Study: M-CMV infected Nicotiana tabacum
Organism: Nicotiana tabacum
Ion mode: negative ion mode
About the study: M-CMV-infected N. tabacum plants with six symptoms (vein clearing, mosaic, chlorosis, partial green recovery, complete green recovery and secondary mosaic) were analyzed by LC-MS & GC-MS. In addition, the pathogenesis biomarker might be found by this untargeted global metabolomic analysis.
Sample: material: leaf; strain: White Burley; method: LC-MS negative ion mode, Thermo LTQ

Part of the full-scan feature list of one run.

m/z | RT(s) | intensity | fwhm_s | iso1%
140.1 | 374 | 8.5e2 | 5 | -
871.3 | 374 | 6.1e3 | 8 | -
804.3 | 374 | 4.3e3 | 2 | 74
890.3 | 374 | 3.2e3 | 2 | -
929.3 | 374 | 2.6e3 | 11 | -
857.5 | 374 | 2.3e3 | 3 | -
680.9 | 374 | 2.3e3 | 3 | -
931.2 | 374 | 2.1e3 | 7 | -
228.3 | 374 | 2.1e3 | 13 | -
337.5 | 374 | 2.0e3 | 5 | -
615.8 | 374 | 1.5e3 | 3 | -
465.6 | 374 | 1.3e3 | 2 | -
463.7 | 374 | 1.3e3 | 4 | -
787.8 | 374 | 1.0e3 | 2 | -
935.3 | 374 | 8.0e2 | 2 | -
807.3 | 375 | 2.3e3 | 3 | -
802.4 | 375 | 2.1e3 | 3 | 61
856.2 | 375 | 1.9e3 | 3 | -
971.7 | 375 | 1.8e3 | 3 | 53
895.3 | 375 | 1.3e3 | 13 | -
779.3 | 375 | 9.6e2 | 3 | -
943.1 | 375 | 9.4e2 | 3 | -
947.0 | 375 | 8.5e2 | 2 | -
928.0 | 375 | 8.5e2 | 7 | -
930.0 | 376 | 4.7e3 | 6 | 53
249.2 | 376 | 1.1e3 | 23 | -
855.3 | 376 | 7.2e2 | 1 | -
951.9 | 376 | 1.3e3 | 5 | 84
174.0 | 376 | 1.2e3 | 3 | -
854.3 | 376 | 8.0e2 | 3 | -
242.6 | 377 | 4.2e3 | 4 | -
144.1 | 377 | 2.3e3 | 5 | -
265.0 | 377 | 1.2e3 | 11 | -
195.0 | 377 | 1.0e3 | 12 | -
926.0 | 377 | 8.1e2 | 4 | -
188.0 | 377 | 1.6e3 | 8 | -
296.5 | 377 | 1.2e3 | 7 | -
264.3 | 377 | 1.2e3 | 10 | -
208.0 | 377 | 8.5e2 | 17 | -
810.4 | 377 | 7.1e2 | 3 | -
874.3 | 378 | 1.4e3 | 2 | -
128.1 | 378 | 1.6e3 | 46 | -
278.7 | 378 | 1.0e3 | 5 | -
247.0 | 378 | 8.1e2 | 9 | -
362.8 | 378 | 7.8e2 | 4 | -
750.9 | 378 | 6.5e2 | 3 | -
440.8 | 379 | 1.9e3 | 5 | -
384.8 | 379 | 8.0e2 | 3 | -
501.9 | 379 | 6.8e2 | 4 | -
434.6 | 379 | 6.8e2 | 5 | -
356.8 | 379 | 2.9e3 | 6 | -
440.6 | 379 | 2.0e3 | 6 | -
272.9 | 379 | 1.3e3 | 4 | -
398.9 | 379 | 1.2e3 | 4 | -
244.9 | 379 | 9.9e2 | 8 | -
387.8 | 379 | 9.5e2 | 3 | -
524.7 | 379 | 7.4e2 | 4 | -
506.9 | 379 | 6.7e2 | 7 | -
334.6 | 380 | 2.8e3 | 6 | -
378.8 | 380 | 1.0e3 | 7 | -
484.8 | 380 | 9.8e2 | 3 | -
462.4 | 380 | 8.2e2 | 4 | -
336.8 | 380 | 7.7e2 | 3 | -
386.1 | 380 | 7.5e2 | 8 | -
350.6 | 380 | 7.1e2 | 12 | -
436.9 | 380 | 6.7e2 | 5 | -
824.5 | 380 | 6.6e2 | 3 | -
524.3 | 380 | 9.7e2 | 3 | -
418.9 | 380 | 9.4e2 | 7 | -
286.9 | 380 | 9.4e2 | 8 | -
244.2 | 380 | 9.0e2 | 3 | -
305.2 | 380 | 7.5e2 | 4 | -
462.8 | 380 | 7.3e2 | 6 | -
176.0 | 380 | 6.9e2 | 6 | -
326.7 | 380 | 6.8e2 | 4 | -
560.1 | 380 | 6.6e2 | 4 | -
250.8 | 380 | 4.5e3 | 7 | -
272.7 | 380 | 1.5e3 | 8 | -
203.0 | 380 | 8.9e2 | 18 | -
212.2 | 380 | 8.6e2 | 8 | -
321.1 | 380 | 8.2e2 | 3 | -
409.9 | 380 | 7.7e2 | 4 | -
114.1 | 381 | 1.7e3 | 22 | -
440.1 | 381 | 1.1e3 | 4 | -
154.1 | 381 | 1.0e3 | 25 | -
364.6 | 381 | 9.4e2 | 7 | -
236.8 | 381 | 8.0e2 | 5 | -
348.2 | 381 | 6.9e2 | 2 | -
478.3 | 381 | 6.8e2 | 3 | -
242.1 | 381 | 9.8e2 | 6 | -
286.3 | 381 | 7.1e2 | 4 | -
403.0 | 381 | 7.0e2 | 8 | -
414.9 | 381 | 6.7e2 | 6 | -
312.9 | 382 | 1.3e3 | 10 | -
315.1 | 382 | 9.9e2 | 5 | -
267.2 | 382 | 9.7e2 | 3 | -
202.1 | 382 | 8.6e2 | 15 | -
395.9 | 382 | 6.9e2 | 4 | -
334.1 | 382 | 7.2e2 | 7 | -
261.1 | 383 | 8.2e2 | 13 | -
366.8 | 383 | 6.6e2 | 10 | -
146.0 | 383 | 4.5e3 | 19 | -
144.1 | 383 | 3.1e3 | 16 | -
88.1 | 383 | 2.6e3 | 29 | -
316.9 | 383 | 7.8e2 | 3 | -
303.1 | 383 | 6.8e2 | 3 | -
314.7 | 384 | 8.3e2 | 14 | -
250.2 | 384 | 1.3e3 | 9 | -
267.0 | 385 | 1.2e3 | 16 | -
258.9 | 385 | 7.4e2 | 6 | -
288.8 | 385 | 6.8e2 | 4 | -
308.3 | 385 | 6.7e2 | 3 | -
313.3 | 385 | 8.0e2 | 4 | -
206.1 | 386 | 6.7e2 | 11 | -
96.0 | 387 | 1.0e3 | 5 | -
282.7 | 387 | 1.6e3 | 3 | -
334.5 | 388 | 6.7e2 | 2 | -
206.9 | 389 | 1.2e3 | 19 | -
258.7 | 389 | 7.1e2 | 13 | -
178.2 | 390 | 1.3e3 | 10 | -
236.5 | 390 | 1.2e3 | 4 | -
211.0 | 390 | 9.2e2 | 36 | -
282.4 | 390 | 8.6e2 | 18 | -
192.1 | 390 | 8.5e2 | 20 | -
278.5 | 391 | 7.7e2 | 3 | -
160.1 | 393 | 9.3e2 | 15 | -
222.4 | 395 | 1.8e3 | 2 | -
251.0 | 395 | 6.9e2 | 24 | -
156.2 | 396 | 1.7e3 | 9 | -
236.8 | 397 | 1.2e3 | 22 | -
96.1 | 399 | 1.2e3 | 9 | -
86.2 | 400 | 2.3e3 | 28 | -
192.9 | 401 | 1.2e3 | 28 | -
88.3 | 407 | 3.9e3 | 5 | -
222.1 | 412 | 1.1e3 | 5 | -
252.6 | 412 | 7.2e2 | 5 | -
222.1 | 423 | 8.7e2 | 10 | -
96.1 | 429 | 6.6e2 | 7 | -
178.2 | 433 | 1.4e3 | 30 | -
222.1 | 438 | 8.6e2 | 13 | -
